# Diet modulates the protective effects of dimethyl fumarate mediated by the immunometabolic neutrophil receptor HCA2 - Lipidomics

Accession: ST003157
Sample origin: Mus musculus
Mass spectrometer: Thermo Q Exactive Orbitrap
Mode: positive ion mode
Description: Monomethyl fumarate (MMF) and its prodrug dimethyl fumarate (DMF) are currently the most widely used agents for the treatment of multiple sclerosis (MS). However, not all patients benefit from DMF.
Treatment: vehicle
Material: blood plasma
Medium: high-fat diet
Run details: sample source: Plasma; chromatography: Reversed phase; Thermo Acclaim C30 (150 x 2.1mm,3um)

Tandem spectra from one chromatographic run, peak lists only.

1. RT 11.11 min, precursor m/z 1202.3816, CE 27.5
* 86.0969[332]
* 91.9520[618]
* 102.1070[53]
* 146.9822[999]
* 147.1165[60]
* 184.0741[157]
* 603.5346[232]
* 604.5367[107]
* 625.5195[669]
* 626.5252[315]
* 749.5117[295]
* 750.5142[120]
* 808.5795[239]
* 809.5824[120]
* 893.5182[66]

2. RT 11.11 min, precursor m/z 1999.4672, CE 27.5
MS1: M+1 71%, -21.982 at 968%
* 146.9818[425]
* 184.0739[461]
* 237.8510[142]
* 265.5970[162]
* 274.8404[145]
* 280.9169[164]
* 327.2875[169]
* 396.4795[184]
* 405.9284[184]
* 431.6894[239]
* 603.5363[263]
* 625.5182[999]
* 626.5366[245]
* 649.5215[346]
* 749.5126[518]
* 808.5883[488]
* 832.5863[255]
* 864.4630[241]

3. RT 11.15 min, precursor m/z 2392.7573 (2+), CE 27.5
* 370.9878[56]
* 603.5380[141]
* 625.5165[712]
* 626.5227[116]
* 649.5198[139]
* 749.5084[695]
* 750.5200[89]
* 773.5125[100]
* 787.6122[68]
* 808.5835[999]
* 809.5891[230]
* 832.5885[203]
* 1109.8314[84]
* 1125.0789[78]
* 1618.2020[101]
* 2026.1600[88]
* 3823.9434[92]

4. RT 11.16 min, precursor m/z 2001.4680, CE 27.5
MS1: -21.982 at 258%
* 146.9823[775]
* 147.8938[67]
* 158.4991[77]
* 171.5902[76]
* 173.8237[73]
* 184.0744[606]
* 184.0876[79]
* 198.0896[188]
* 603.5365[302]
* 625.5184[999]
* 626.5217[495]
* 649.5162[249]
* 651.5355[172]
* 749.5179[426]
* 750.5137[280]
* 808.5789[544]
* 809.5895[336]
* 1797.6205[150]

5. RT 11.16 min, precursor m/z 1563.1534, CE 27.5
* 140.9806[35]
* 154.2173[38]
* 184.0741[999]
* 401.3047[53]
* 1023.3591[65]
* 1041.1344[66]

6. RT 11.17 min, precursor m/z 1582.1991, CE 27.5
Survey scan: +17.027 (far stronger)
* 124.9996[36]
* 126.0213[29]
* 161.7710[29]
* 162.4821[34]
* 170.6726[38]
* 177.5820[33]
* 181.7399[37]
* 184.0740[999]
* 185.0775[52]
* 225.6581[38]
* 236.1484[38]
* 240.1300[40]
* 272.3545[47]
* 327.4865[44]
* 625.5247[61]
* 752.7690[55]
* 877.2065[60]
* 1315.0514[81]

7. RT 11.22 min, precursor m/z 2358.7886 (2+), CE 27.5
* 786.6030[999]
* 787.6064[243]
* 800.6193[56]
* 1572.2002[262]
* 1573.2042[151]
* 1574.2045[21]

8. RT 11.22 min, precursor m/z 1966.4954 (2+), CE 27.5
* 786.6030[999]
* 787.6064[480]
* 788.6093[94]
* 800.6208[56]
* 1572.2020[194]
* 1573.2054[198]
* 1574.2091[79]

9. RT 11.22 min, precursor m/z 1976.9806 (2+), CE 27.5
* 465.2388[23]
* 502.3284[25]
* 603.5361[129]
* 604.5381[32]
* 625.5187[573]
* 626.5220[171]
* 749.5118[531]
* 750.5131[153]
* 786.6025[411]
* 787.6055[140]
* 800.6199[71]
* 808.5848[999]
* 809.5878[346]
* 810.5960[47]
* 1572.2087[84]
* 1573.2189[59]
* 1594.1801[89]
* 1595.1774[71]

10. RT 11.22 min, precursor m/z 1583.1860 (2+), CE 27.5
* 502.3308[161]
* 506.3635[68]
* 603.5356[175]
* 604.5385[88]
* 625.5186[819]
* 626.5212[325]
* 749.5118[669]
* 750.5149[304]
* 751.5233[43]
* 786.6025[443]
* 787.6055[191]
* 800.6229[53]
* 808.5846[999]
* 809.5877[497]
* 810.5927[63]
* 1190.8884[67]
* 1572.1901[58]
* 1573.2009[59]

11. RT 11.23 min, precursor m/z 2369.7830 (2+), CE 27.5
* 603.5386[72]
* 604.5410[32]
* 625.5192[481]
* 626.5203[103]
* 749.5115[521]
* 750.5153[129]
* 786.6022[443]
* 787.6091[118]
* 788.6113[29]
* 800.6170[85]
* 801.6207[25]
* 808.5855[999]
* 809.5878[297]
* 1572.2020[82]
* 1573.2158[66]
* 1594.1869[165]
* 1595.1750[104]
* 1596.1801[38]

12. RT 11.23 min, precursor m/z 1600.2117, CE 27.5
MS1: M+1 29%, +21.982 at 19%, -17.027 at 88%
* 125.0000[46]
* 184.0739[999]
* 185.0776[101]
* 186.0787[28]
* 198.0896[160]
* 443.2605[26]
* 502.3313[373]
* 503.3344[105]
* 506.3623[171]
* 507.3650[46]
* 522.2659[33]
* 603.5366[74]
* 604.5437[26]
* 680.2437[47]
* 840.5198[77]
* 841.5209[38]
* 1206.8661[85]
* 1207.3605[53]

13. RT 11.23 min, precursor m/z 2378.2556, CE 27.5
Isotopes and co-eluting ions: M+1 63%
* 184.0740[999]
* 198.0894[278]
* 502.3262[290]
* 506.3602[230]
* 603.5386[145]
* 625.5197[184]
* 749.5145[136]
* 786.6066[81]
* 805.5779[120]
* 806.0767[131]
* 808.5862[204]
* 824.5461[115]
* 1108.8214[87]
* 1198.3778[193]
* 1198.8705[171]
* 1199.3885[76]
* 1591.6653[76]
* 2139.7463[82]

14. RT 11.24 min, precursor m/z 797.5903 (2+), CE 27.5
* 184.0739[999]
* 185.0775[143]
* 298.4489[24]
* 502.3320[32]
* 534.3920[27]
* 628.5417[61]
* 692.6252[28]
* 1084.3013[30]

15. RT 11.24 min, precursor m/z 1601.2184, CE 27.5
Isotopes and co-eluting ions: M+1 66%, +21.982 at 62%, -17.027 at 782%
* 124.9999[28]
* 184.0739[999]
* 185.0773[122]
* 186.0786[33]
* 198.0895[42]
* 502.3319[38]
* 503.3336[40]
* 644.6894[20]
* 664.7807[22]
* 771.7913[20]
* 1315.7823[27]

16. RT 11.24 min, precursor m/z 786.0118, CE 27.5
* 86.0966[42]
* 184.0740[999]

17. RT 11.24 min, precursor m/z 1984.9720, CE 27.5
* 184.0745[999]
* 198.0893[411]
* 502.3280[818]
* 506.3622[779]
* 507.3677[203]
* 603.5383[410]
* 604.1467[114]
* 663.4431[353]
* 664.2746[150]
* 754.5500[124]
* 805.5800[299]
* 824.5515[345]
* 825.5547[129]
* 1101.5040[163]
* 1104.8083[260]
* 1198.3741[312]
* 1198.8790[386]
* 1418.6783[161]

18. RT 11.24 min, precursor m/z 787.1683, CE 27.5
* 86.0967[40]
* 184.0740[999]
* 185.0775[24]

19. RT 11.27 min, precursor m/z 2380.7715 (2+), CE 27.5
* 603.5369[106]
* 604.5397[25]
* 625.5185[581]
* 626.5223[122]
* 749.5115[568]
* 750.5153[117]
* 800.6220[47]
* 808.5848[999]
* 809.5875[245]
* 1594.1788[105]
* 1595.1826[57]

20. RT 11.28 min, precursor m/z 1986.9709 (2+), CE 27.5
* 465.2391[26]
* 603.5364[146]
* 604.5413[33]
* 625.5185[659]
* 626.5223[160]
* 749.5114[578]
* 750.5138[180]
* 800.6191[36]
* 808.5848[999]
* 809.5878[310]
* 810.5916[36]
* 1594.1801[65]
* 1595.1825[52]

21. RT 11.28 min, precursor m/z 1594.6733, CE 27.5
* 146.9822[499]
* 184.0738[34]
* 198.0896[65]
* 465.2390[45]
* 603.5366[276]
* 604.5430[30]
* 625.5186[999]
* 626.5223[122]
* 749.5119[508]
* 750.5155[69]
* 808.5848[451]
* 809.5880[76]

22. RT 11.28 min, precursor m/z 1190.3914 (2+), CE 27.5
* 184.0739[999]
* 203.3805[37]
* 216.9253[39]
* 230.5882[42]
* 279.2224[45]
* 303.3419[43]
* 463.5063[54]
* 502.3411[58]
* 603.5428[150]
* 625.5209[359]
* 652.2784[64]
* 749.5146[138]
* 786.6056[88]
* 808.5869[316]
* 851.8337[60]
* 871.0786[62]
* 1459.2134[73]

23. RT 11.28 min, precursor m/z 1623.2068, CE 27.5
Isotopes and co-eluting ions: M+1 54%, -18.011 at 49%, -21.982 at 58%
* 124.9999[36]
* 146.9819[28]
* 184.0739[999]
* 185.0775[50]
* 198.0897[29]
* 533.8965[26]
* 579.6780[24]
* 625.5211[51]
* 650.0707[26]
* 786.6030[43]
* 787.6141[28]
* 827.1517[31]
* 855.2542[26]
* 1024.3735[29]
* 1246.1469[35]
* 1544.4508[28]

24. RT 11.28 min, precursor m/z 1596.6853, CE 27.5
* 125.0002[28]
* 146.9822[134]
* 184.0739[999]
* 198.0897[34]
* 603.5377[28]
* 604.5399[33]
* 625.5184[126]
* 626.5219[134]
* 627.5248[62]
* 749.5128[52]
* 750.5140[76]
* 751.5164[35]
* 786.6000[21]
* 808.5881[46]
* 809.5883[57]
* 810.5967[57]

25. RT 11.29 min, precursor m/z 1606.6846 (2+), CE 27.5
* 245.2609[64]
* 284.2458[70]
* 507.2198[116]
* 596.1906[95]
* 603.5353[226]
* 625.5177[835]
* 626.5303[196]
* 649.5183[372]
* 749.1597[93]
* 749.5109[604]
* 773.5142[206]
* 808.5865[999]
* 809.5911[293]
* 832.5992[160]
* 1202.2758[109]
* 1220.0804[106]
* 2594.3840[123]

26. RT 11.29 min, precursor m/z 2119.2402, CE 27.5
* 603.5342[74]
* 625.5168[415]
* 626.5256[102]
* 627.5401[36]
* 749.5132[416]
* 750.5130[183]
* 808.5844[999]
* 809.5854[376]
* 810.5928[85]
* 811.9156[42]
* 1594.1785[170]
* 1595.1832[146]
* 1747.7731[42]
* 1816.1125[39]

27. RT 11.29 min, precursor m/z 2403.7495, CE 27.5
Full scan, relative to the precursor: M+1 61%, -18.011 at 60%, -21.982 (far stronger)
* 184.0735[410]
* 190.1071[101]
* 198.0886[236]
* 304.8087[120]
* 399.3882[129]
* 603.5386[315]
* 625.5179[979]
* 626.5217[330]
* 726.4227[151]
* 749.5139[709]
* 750.5161[243]
* 761.4857[143]
* 808.5836[999]
* 809.5884[212]
* 879.2727[156]
* 1190.2296[157]
* 2288.9907[181]

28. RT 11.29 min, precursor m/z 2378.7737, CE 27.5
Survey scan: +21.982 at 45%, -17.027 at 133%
* 184.0738[999]
* 198.0891[203]
* 273.2579[77]
* 502.3309[200]
* 506.3641[131]
* 507.3654[102]
* 603.5387[255]
* 625.5178[519]
* 626.5250[152]
* 749.5125[437]
* 750.5210[88]
* 786.6072[110]
* 805.5818[103]
* 808.5856[484]
* 809.5886[158]
* 1089.0608[101]
* 1198.8719[134]
* 1199.3752[137]

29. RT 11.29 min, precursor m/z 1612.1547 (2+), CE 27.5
* 232.5389[521]
* 240.0095[560]
* 240.9893[527]
* 402.3444[689]
* 431.3681[621]
* 1430.5402[818]
* 1560.5033[999]
* 2184.7524[809]
* 2210.8445[809]
* 3019.9546[887]

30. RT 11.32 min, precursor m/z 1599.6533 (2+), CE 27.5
* 502.3365[619]
* 603.5354[464]
* 625.5203[906]
* 626.5229[819]
* 749.5132[648]
* 750.5179[495]
* 786.6052[832]
* 787.6014[996]
* 788.6136[254]
* 808.5833[999]
* 809.5924[687]
* 810.5930[351]
* 811.6107[610]
* 812.6205[959]
* 813.6275[931]
* 1206.3654[493]
* 1535.5052[269]
* 1701.1729[251]
